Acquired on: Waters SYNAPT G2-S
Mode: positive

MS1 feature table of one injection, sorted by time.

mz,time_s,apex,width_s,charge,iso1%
761.925,474,3.4e2,35,-,-
497.231,474,3.2e2,45,-,-
781.151,474,3.0e2,40,-,-
636.903,478,9.1e2,33,-,-
140.002,478,8.2e2,45,-,-
479.951,478,7.0e2,43,-,-
327.200,478,5.9e2,77,-,-
513.895,478,5.6e2,43,-,-
126.037,478,5.5e2,16,-,-
195.123,478,5.0e2,40,-,-
497.923,478,4.9e2,45,-,-
142.035,478,4.1e2,60,-,-
245.971,478,3.8e2,43,-,-
125.026,478,3.7e2,96,-,-
129.102,478,3.4e2,36,-,-
334.952,478,2.7e2,28,-,-
652.884,478,2.3e2,28,-,-
310.964,482,1.3e3,35,-,-
489.909,482,9.8e2,23,-,-
707.985,482,6.1e2,33,-,-
620.925,482,5.4e2,25,-,-
240.986,482,4.7e2,20,-,-
745.952,482,4.5e2,45,-,-
761.915,482,4.4e2,45,-,-
177.113,482,4.1e2,84,-,-
256.964,482,3.8e2,32,-,-
316.981,482,3.4e2,25,-,-
294.205,482,3.3e2,65,-,-
785.903,482,2.9e2,36,-,-
795.058,486,1.3e3,15,-,-
833.009,486,1.2e3,28,-,-
560.998,486,1.1e3,28,-,-
598.951,486,8.9e2,35,-,-
295.000,486,8.0e2,33,-,-
294.988,486,7.2e2,28,-,-
126.128,486,6.8e2,33,-,-
827.011,486,6.1e2,32,-,-
420.009,486,5.3e2,36,-,-
759.571,486,4.6e2,48,-,-
145.106,486,4.2e2,36,-,-
165.974,486,4.2e2,25,-,-
280.097,486,4.1e2,68,-,-
237.194,486,3.8e2,41,-,-
670.037,486,3.8e2,36,-,-
704.985,486,3.6e2,20,-,-
582.980,486,3.2e2,28,-,-
171.149,491,1.3e3,71,-,-
686.009,491,1.3e3,25,1,37
826.998,491,1.2e3,20,-,-
435.974,491,1.1e3,28,-,-
541.017,491,9.8e2,15,-,-
751.095,491,9.7e2,15,-,-
664.027,491,9.7e2,20,-,-
795.050,491,9.5e2,20,-,-
310.975,491,8.4e2,28,-,-
701.983,491,7.8e2,20,-,-
101.009,491,7.3e2,32,-,-
308.185,491,6.9e2,76,-,-
723.969,491,6.4e2,20,-,-
576.971,491,6.1e2,15,-,-
110.008,491,6.1e2,40,-,-
400.018,491,5.9e2,25,-,-
420.016,491,5.6e2,45,-,-
835.004,491,5.0e2,20,-,-
289.982,491,3.8e2,20,-,-
369.250,491,3.6e2,41,-,-
831.005,491,3.5e2,20,-,-
342.016,491,3.5e2,48,-,-
139.123,491,3.4e2,76,-,-
225.148,491,2.9e2,65,-,-
187.126,491,2.4e2,45,-,-
211.181,491,2.3e2,40,-,-
105.034,491,1.9e2,56,-,-
121.040,494,1.0e3,25,-,-
789.051,494,9.2e2,36,1,78
147.991,494,8.5e2,28,-,-
457.961,494,7.3e2,36,-,-
268.263,494,6.6e2,68,-,-
168.067,494,5.7e2,28,-,-
125.110,494,5.7e2,20,-,-
723.959,494,5.0e2,33,-,-
108.996,494,4.8e2,20,-,-
225.160,494,4.7e2,61,-,-
170.136,494,3.3e2,53,-,-
815.704,494,3.2e2,36,-,-
166.158,494,2.8e2,36,-,-
236.164,494,2.2e2,40,-,-
228.097,498,1.3e3,12,-,-
139.050,498,1.2e3,25,-,-
341.017,498,1.0e3,45,-,-
206.103,498,8.3e2,20,-,-
837.227,498,6.9e2,36,-,-
429.087,498,6.1e2,36,-,-
323.196,498,5.3e2,53,-,-
190.144,498,5.2e2,45,-,-
207.032,498,5.1e2,48,-,-
357.214,498,5.0e2,32,-,-
184.060,498,4.5e2,23,-,-
322.213,498,4.3e2,32,-,-
192.138,498,3.2e2,68,-,-
114.092,498,2.7e2,28,-,-
506.276,498,2.6e2,41,-,-
221.118,498,2.3e2,33,-,-
434.186,502,1.3e3,28,-,-
158.997,502,1.2e3,23,-,-
152.070,502,1.0e3,15,-,-
143.019,502,9.4e2,13,-,-
143.031,502,8.1e2,20,-,-
186.075,502,7.2e2,20,-,-
217.119,502,6.2e2,21,-,-
357.069,502,4.9e2,28,-,-
416.035,502,3.9e2,56,-,-
343.295,502,3.1e2,40,-,-
430.089,502,2.9e2,56,-,-
187.079,506,9.6e2,16,-,-
279.038,506,8.8e2,16,-,-
383.114,506,8.2e2,16,-,-
144.065,506,6.4e2,25,-,-
162.076,506,6.1e2,21,-,-
138.091,506,3.5e2,65,-,-
612.172,511,5.8e2,43,-,-
164.092,511,5.6e2,16,-,-
395.095,514,6.3e2,16,-,-
371.228,514,4.8e2,92,-,-
503.106,514,3.9e2,40,-,-
184.073,514,3.2e2,25,-,-
343.992,514,3.2e2,25,-,-
266.996,514,3.0e2,48,-,-
458.467,519,5.7e2,28,-,-
612.187,522,8.3e2,40,-,-
162.900,522,6.5e2,57,-,-
166.087,522,6.0e2,25,-,-
439.194,522,6.0e2,65,-,-
236.149,522,5.8e2,15,-,-
444.682,522,5.5e2,35,-,-
347.180,522,5.4e2,57,-,-
552.658,526,1.3e3,32,-,-
117.055,526,1.2e3,28,-,-
414.761,526,9.7e2,20,-,-
800.246,526,9.5e2,43,-,-
156.042,526,7.2e2,25,-,-
497.235,526,5.5e2,32,-,-
388.721,526,4.8e2,32,-,-
666.544,526,4.6e2,28,-,-
201.116,530,1.3e3,20,-,-
754.565,530,1.3e3,20,-,-
752.569,530,1.3e3,20,-,-
468.730,530,1.2e3,28,-,-
574.632,530,1.1e3,17,-,-
456.694,530,1.1e3,25,-,-
242.897,530,1.0e3,17,-,-
330.819,530,1.0e3,25,-,-
521.652,530,9.8e2,20,-,-
446.683,530,8.7e2,25,-,-
512.660,530,8.3e2,28,-,-
572.626,530,8.0e2,20,-,-
438.723,530,7.3e2,32,-,-
492.689,530,7.1e2,32,-,-
113.107,530,7.0e2,17,-,-
648.577,530,6.9e2,28,-,-
553.652,530,6.7e2,20,-,-
510.742,530,6.4e2,21,-,-
571.632,530,5.9e2,25,-,-
566.704,530,5.3e2,17,-,-
374.749,530,5.2e2,20,-,-
573.631,530,5.1e2,25,-,-
549.636,530,4.6e2,21,-,-
690.587,530,4.6e2,25,-,-
664.540,530,4.4e2,25,-,-
582.598,530,4.3e2,32,-,-
630.600,530,4.1e2,28,-,-
620.589,530,3.5e2,28,-,-
556.652,530,3.5e2,28,-,-
512.736,530,3.3e2,17,-,-
790.527,534,1.3e3,28,1,33
522.652,534,1.2e3,25,-,-
354.779,534,1.2e3,40,-,-
550.636,534,1.1e3,25,-,-
730.526,534,1.1e3,25,-,-
646.576,534,1.1e3,17,-,-
606.641,534,1.0e3,28,-,-
551.633,534,1.0e3,25,-,-
828.491,534,1.0e3,20,-,-
526.631,534,9.6e2,25,-,-
470.728,534,9.5e2,25,-,-
514.699,534,9.1e2,25,-,-
552.674,534,8.9e2,17,-,-
528.625,534,8.5e2,32,-,-
594.606,534,8.0e2,20,-,-
688.588,534,6.4e2,25,-,-
583.624,534,6.2e2,32,-,-
756.563,534,6.1e2,25,-,-
559.621,534,5.9e2,25,-,-
836.541,534,5.8e2,21,-,-
584.598,534,5.3e2,21,-,-
516.696,534,5.1e2,17,-,-
814.565,534,4.6e2,21,-,-
694.561,534,4.5e2,32,-,-
674.592,534,4.5e2,28,-,-
650.640,534,4.3e2,25,-,-
